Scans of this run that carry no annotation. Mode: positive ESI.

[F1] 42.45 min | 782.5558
mass=146.9796;height=110 mass=184.0727;height=999 mass=185.0746;height=61 mass=597.4903;height=62 mass=599.5195;height=64 mass=600.4986;height=43
mass=603.4595;height=75 mass=604.5588;height=66 mass=721.4719;height=43 mass=778.5270;height=46 mass=780.0667;height=66 mass=780.5590;height=205
mass=780.7053;height=71 mass=782.5502;height=190

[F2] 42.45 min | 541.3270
mass=104.1072;height=424 mass=105.1039;height=107 mass=146.9782;height=191 mass=184.0755;height=100 mass=334.1347;height=127 mass=339.2967;height=253
mass=340.2944;height=104 mass=441.2354;height=173 mass=475.2100;height=142 mass=480.4857;height=104 mass=483.0362;height=153 mass=485.2642;height=999
mass=486.2660;height=313 mass=498.4959;height=151 mass=500.9696;height=135 mass=507.5048;height=146 mass=518.2707;height=122 mass=541.3276;height=389

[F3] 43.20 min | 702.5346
mass=125.0028;height=52 mass=125.0229;height=83 mass=152.9091;height=78 mass=166.0663;height=58 mass=184.0746;height=999 mass=492.7932;height=70
mass=640.7964;height=52 mass=702.5371;height=46

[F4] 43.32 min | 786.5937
mass=146.9830;height=58 mass=184.0727;height=999 mass=782.5577;height=68 mass=783.5800;height=73 mass=786.5961;height=379

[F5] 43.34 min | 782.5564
mass=104.1043;height=47 mass=146.9817;height=113 mass=184.0743;height=999 mass=185.0784;height=116 mass=576.5070;height=52 mass=597.4995;height=45
mass=723.4814;height=52 mass=780.5589;height=209

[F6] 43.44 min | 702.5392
mass=125.0022;height=49 mass=184.0735;height=999 mass=185.0780;height=101 mass=339.2812;height=43 mass=364.2561;height=83 mass=654.2092;height=77
mass=662.3960;height=66

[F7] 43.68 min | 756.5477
mass=104.1020;height=43 mass=125.0000;height=55 mass=184.0727;height=999 mass=185.0800;height=55 mass=756.5553;height=80

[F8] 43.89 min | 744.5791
mass=184.0750;height=999 mass=185.0793;height=60 mass=601.5145;height=118 mass=681.7037;height=57 mass=742.5109;height=45 mass=744.5812;height=155

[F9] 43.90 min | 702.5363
mass=134.0128;height=51 mass=184.0736;height=999 mass=279.2637;height=41 mass=308.2934;height=48 mass=339.2849;height=56 mass=415.8022;height=48
mass=421.8276;height=46 mass=702.5285;height=45

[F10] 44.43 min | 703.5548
mass=184.0743;height=999 mass=185.0777;height=114

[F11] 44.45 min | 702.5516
mass=125.0002;height=73 mass=184.0741;height=999 mass=185.0817;height=41 mass=339.2874;height=55 mass=364.2491;height=71 mass=450.3177;height=42

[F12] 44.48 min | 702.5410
mass=124.9999;height=103 mass=184.0727;height=999 mass=185.0793;height=84 mass=244.1609;height=71 mass=273.1885;height=65 mass=339.2792;height=100
mass=663.6552;height=57

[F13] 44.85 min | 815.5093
mass=146.9842;height=42 mass=150.1278;height=53 mass=183.9778;height=58 mass=184.0738;height=999 mass=185.0685;height=83 mass=737.8713;height=64
mass=811.5709;height=43 mass=811.6517;height=54 mass=812.5919;height=63 mass=812.6325;height=106 mass=813.6442;height=90 mass=813.6904;height=74
mass=815.5167;height=441

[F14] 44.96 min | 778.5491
mass=125.0007;height=150 mass=146.9799;height=207 mass=164.0056;height=65 mass=166.0727;height=67 mass=184.0732;height=999 mass=185.0744;height=99
mass=239.2555;height=74 mass=419.2704;height=50 mass=575.4921;height=70 mass=577.4998;height=70 mass=577.5477;height=147 mass=595.4807;height=81
mass=597.4877;height=77 mass=599.5139;height=123 mass=657.4636;height=67 mass=776.5465;height=65

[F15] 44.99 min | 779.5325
mass=126.0899;height=58 mass=146.9823;height=151 mass=184.0734;height=999 mass=478.3409;height=50 mass=505.3479;height=59 mass=577.4981;height=42
mass=579.5555;height=64 mass=597.4822;height=47 mass=599.5063;height=98 mass=600.4997;height=78 mass=723.5063;height=111 mass=724.4982;height=55

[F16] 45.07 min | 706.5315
mass=104.1085;height=45 mass=184.0738;height=999 mass=185.0768;height=148 mass=186.0800;height=50 mass=706.5369;height=307

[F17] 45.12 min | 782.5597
mass=146.9808;height=102 mass=184.0735;height=999 mass=185.0783;height=93 mass=780.5534;height=42 mass=782.5654;height=213

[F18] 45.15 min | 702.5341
mass=125.0077;height=66 mass=184.0732;height=999 mass=185.0774;height=64 mass=339.2860;height=192 mass=340.2830;height=73 mass=364.2710;height=118
mass=587.3013;height=79 mass=699.3886;height=125 mass=700.4052;height=88 mass=702.5444;height=104

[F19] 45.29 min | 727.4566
mass=105.0705;height=51 mass=111.1153;height=46 mass=129.0474;height=56 mass=146.9816;height=144 mass=147.1176;height=62 mass=184.0758;height=106
mass=199.1456;height=60 mass=203.1817;height=56 mass=266.2804;height=99 mass=361.2721;height=121 mass=362.2740;height=53 mass=364.2584;height=155
mass=441.2149;height=51 mass=545.4553;height=121 mass=583.5068;height=49 mass=724.5268;height=121 mass=725.5386;height=96 mass=727.4653;height=999

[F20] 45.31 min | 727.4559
mass=78.9266;height=46 mass=107.0819;height=58 mass=119.0852;height=82 mass=146.9846;height=86 mass=184.0705;height=92 mass=203.1803;height=100
mass=266.2842;height=86 mass=279.2701;height=82 mass=280.2747;height=47 mass=361.2728;height=174 mass=362.2747;height=54 mass=364.2611;height=80
mass=484.2892;height=51 mass=523.4645;height=83 mass=545.4540;height=124 mass=724.5308;height=109 mass=725.5256;height=124 mass=727.4579;height=999

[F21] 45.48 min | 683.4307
mass=597.3040;height=43 mass=681.4904;height=54 mass=683.4359;height=999

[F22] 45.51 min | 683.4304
mass=387.9968;height=46 mass=679.4529;height=37 mass=680.4633;height=35 mass=683.4376;height=999

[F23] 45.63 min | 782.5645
mass=146.9823;height=110 mass=184.0740;height=999 mass=185.0765;height=43 mass=599.5020;height=43 mass=782.5630;height=180

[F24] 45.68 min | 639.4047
mass=156.0771;height=42 mass=347.1975;height=61 mass=357.3502;height=65 mass=548.8189;height=59 mass=612.6522;height=57 mass=625.5958;height=38
mass=639.4036;height=999

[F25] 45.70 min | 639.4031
mass=226.9431;height=68 mass=301.1461;height=48 mass=375.2263;height=42 mass=390.8432;height=47 mass=407.9243;height=65 mass=554.3312;height=53
mass=621.3491;height=61 mass=639.4102;height=999

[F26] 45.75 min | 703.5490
mass=173.0309;height=66 mass=184.0738;height=999 mass=185.0750;height=65 mass=224.9945;height=63 mass=265.2459;height=72 mass=279.2688;height=84
mass=313.2782;height=76 mass=339.2903;height=88 mass=340.2872;height=49 mass=364.2537;height=46 mass=462.3180;height=85 mass=561.5178;height=71
mass=639.4172;height=42 mass=700.5446;height=83 mass=701.4220;height=50 mass=703.5569;height=70

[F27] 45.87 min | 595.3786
mass=155.0685;height=43 mass=167.9799;height=38 mass=170.0932;height=33 mass=171.0592;height=46 mass=199.0909;height=46 mass=214.1097;height=42
mass=287.1595;height=36 mass=318.1735;height=47 mass=327.9533;height=46 mass=331.1688;height=39 mass=465.2234;height=48 mass=467.7961;height=49
mass=486.7488;height=54 mass=509.2689;height=64 mass=510.2712;height=38 mass=526.2842;height=37 mass=591.7186;height=49 mass=595.3815;height=999

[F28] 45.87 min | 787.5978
mass=146.9805;height=51 mass=184.0726;height=999 mass=185.0769;height=121 mass=783.5659;height=169 mass=784.5791;height=160 mass=785.5885;height=107
mass=787.6046;height=106

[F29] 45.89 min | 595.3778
mass=167.9762;height=29 mass=184.1086;height=35 mass=230.1190;height=32 mass=243.1208;height=43 mass=320.1514;height=45 mass=460.7922;height=43
mass=465.2340;height=73 mass=499.1694;height=54 mass=509.2688;height=60 mass=526.2741;height=29 mass=595.3835;height=999

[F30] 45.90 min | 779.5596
mass=125.0035;height=43 mass=146.9810;height=49 mass=184.0731;height=999 mass=185.0775;height=79 mass=599.5079;height=48 mass=723.4798;height=56

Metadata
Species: Homo sapiens
MS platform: maXis
Study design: Metabolomics of human cystic fibrosis lung tissue samples analysed by mass spectrometry.
Method: maXis instrument
Material: lung tissue
Clinical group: cystic fibrosis
Title: CysticFibrosis LungTissue
Keywords: Cysticn Fibrosis, lung
